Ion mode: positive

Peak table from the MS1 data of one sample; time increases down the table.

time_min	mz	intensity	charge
6.32	140.543	5.0e3	-
6.32	184.074	3.5e4	-
6.32	564.314	2.2e4	1
6.32	518.732	2.2e4	-
6.32	557.798	1.4e4	2
6.32	502.007	1.3e4	-
6.32	805.463	1.0e4	2
6.32	318.118	9.7e3	-
6.32	318.617	9.4e3	-
6.32	297.146	7.6e3	2
6.32	336.220	5.6e3	-
6.32	485.777	5.0e3	-
6.33	502.288	2.0e4	-
6.33	475.215	1.7e4	-
6.33	586.305	8.0e3	1
6.33	775.985	7.4e3	2
6.33	665.256	5.4e3	-
6.33	296.056	4.9e3	-
6.33	603.293	2.3e4	-
6.33	240.099	8.4e3	-
6.34	528.320	3.0e4	2
6.34	618.246	5.7e3	-
6.34	424.341	1.5e4	1
6.34	559.383	1.4e4	-
6.34	576.655	9.5e3	-
6.34	279.096	8.9e3	-
6.35	522.589	1.7e4	-
6.35	604.439	7.2e3	-
6.35	322.636	7.0e3	2
6.35	299.170	5.3e3	-
6.35	606.307	1.3e4	1
6.35	365.133	9.2e3	1
6.35	272.666	8.4e3	2
6.35	553.311	7.6e3	-
6.36	422.324	1.6e4	1
6.36	560.414	1.2e4	1
6.36	532.623	1.1e4	-
6.36	400.704	1.1e4	-
6.36	435.308	5.5e3	2
6.36	399.251	2.0e4	-
6.37	471.330	2.8e4	-
6.37	516.386	1.6e4	1
6.37	488.583	7.6e3	-
6.37	509.288	7.4e3	1
6.37	472.360	2.8e4	1
6.37	465.259	5.7e3	1
6.38	428.334	2.3e4	1
6.38	143.996	1.2e4	-
6.38	167.012	8.9e3	-
6.38	408.288	6.9e3	1
6.38	405.465	5.7e3	-
6.38	239.966	5.7e3	-
6.38	383.279	2.7e4	-
6.38	214.918	2.6e4	1
6.38	142.976	2.1e4	-
6.38	271.154	1.0e4	-
6.38	255.944	8.1e3	-
6.38	356.280	5.8e3	-
6.39	317.208	1.8e4	1
6.39	384.307	1.1e4	1
6.39	184.002	7.9e3	-
6.39	337.273	5.7e3	-
6.39	84.960	2.2e4	-
6.40	110.008	1.1e4	-
6.40	128.019	6.1e3	-
6.40	303.232	6.6e3	1
6.40	626.377	6.3e3	1
6.43	470.384	2.8e4	-
6.43	284.330	1.2e4	1
6.43	279.096	1.2e4	-
6.43	278.604	1.1e4	-
6.43	725.558	6.2e3	1
6.43	586.242	6.2e3	-
6.43	536.229	1.4e4	-
6.43	301.609	1.2e4	2
6.43	538.226	5.8e3	-
6.43	564.259	5.0e3	-
6.44	457.203	2.6e4	1
6.44	518.760	1.5e4	-
6.44	278.607	1.4e4	-
6.44	510.268	9.8e3	2
6.44	960.605	6.1e3	-
6.44	448.339	6.0e3	-
6.44	459.246	2.9e4	-
6.44	498.230	2.3e4	-
6.44	481.930	1.4e4	-
6.44	252.146	1.3e4	2
6.44	757.908	8.9e3	-
6.44	502.519	8.2e3	-
6.44	462.518	5.5e3	-
6.45	308.294	2.5e4	1
6.45	959.608	1.6e4	1
6.45	981.590	7.7e3	1
6.45	426.731	1.8e4	-
6.45	539.279	1.4e4	2
6.45	778.927	9.5e3	2
6.45	419.254	6.4e3	-
6.45	508.758	5.1e3	-
6.46	512.316	2.0e4	2
6.46	479.289	9.4e3	-
6.46	531.292	7.3e3	2
6.46	758.413	7.3e3	2
6.46	529.292	5.6e3	2
6.46	372.345	5.6e3	-
6.46	489.781	5.5e3	-
6.46	518.772	9.8e3	-
6.46	470.288	7.6e3	2
6.46	917.601	6.8e3	1
6.47	955.541	2.4e4	1
6.47	497.250	1.2e4	2
6.47	441.311	1.1e4	1
6.47	476.374	8.2e3	1
6.47	271.650	7.4e3	-
6.47	500.304	2.3e4	-
6.47	625.454	2.1e4	1
6.47	289.658	1.9e4	-
6.47	184.072	1.6e4	-
6.47	524.157	1.6e4	-
6.47	801.998	1.2e4	2
6.47	533.344	1.1e4	2
6.47	590.331	1.0e4	1
6.47	373.872	7.6e3	3
6.47	240.099	7.5e3	-
6.47	280.959	6.6e3	-
6.47	736.911	5.8e3	2
6.47	550.314	5.6e3	2
6.47	836.500	5.3e3	2
6.48	266.284	3.5e4	1
6.48	491.309	1.8e4	1
6.48	528.362	1.2e4	-
6.48	282.652	1.0e4	-
6.48	239.636	8.0e3	-
6.48	510.285	7.9e3	2
6.48	290.151	6.6e3	-
6.48	508.286	6.5e3	-
6.48	290.639	6.3e3	2
6.48	261.160	6.2e3	-
6.48	717.943	6.0e3	2
6.48	251.152	6.0e3	-
6.48	805.003	5.9e3	2
6.48	477.778	5.8e3	-
6.48	331.618	4.9e3	-
6.48	438.783	2.8e4	-
6.48	457.270	2.5e4	2
6.48	322.631	2.4e4	2
6.48	456.218	1.6e4	-
6.48	439.793	1.3e4	-
6.48	420.286	1.3e4	1
6.48	417.236	1.3e4	1
6.48	284.292	1.2e4	-
6.48	552.319	1.0e4	2
6.48	913.528	9.5e3	1
6.48	364.262	7.4e3	1
6.48	770.963	6.8e3	2
6.48	288.642	5.9e3	2
6.49	623.298	1.8e4	1
6.49	474.229	1.1e4	-
6.49	544.757	9.5e3	-
6.49	314.642	9.2e3	2
6.49	257.601	7.6e3	2
6.49	230.638	7.3e3	-
6.49	247.633	5.4e3	-
6.49	260.658	2.5e4	-
6.49	629.316	2.2e4	1
6.49	644.260	6.7e3	-
6.49	331.126	5.8e3	-
6.49	247.630	5.2e3	-
6.49	612.320	5.1e3	-
6.49	645.277	4.9e3	1
6.49	451.211	4.9e3	-
6.50	530.324	1.4e4	-
6.51	284.296	1.9e4	-
6.51	198.940	1.3e4	-
6.51	101.950	1.2e4	-
6.51	231.908	9.4e3	-
6.51	151.034	8.5e3	-
6.52	562.245	5.7e3	-
6.52	594.354	2.1e4	1
6.52	305.663	1.1e4	2
6.52	548.371	6.3e3	1
6.52	625.395	6.2e3	-
6.52	301.613	5.0e3	-
6.53	518.257	3.1e4	-
6.53	300.992	8.0e3	1
6.53	457.202	6.0e3	-
6.53	400.304	5.0e3	-
6.53	414.356	9.1e3	1
6.53	363.319	5.9e3	-
6.53	428.341	5.4e3	-
6.54	274.656	6.0e3	-
6.55	489.282	9.4e3	1
6.55	319.137	8.8e3	-
6.55	468.309	8.5e3	-
6.55	406.274	1.9e4	1
6.55	399.177	8.8e3	-
6.55	428.335	5.2e3	-
6.56	637.267	1.3e4	1
6.56	301.141	5.6e3	-
6.56	273.166	5.1e3	-
6.56	581.308	1.7e4	1
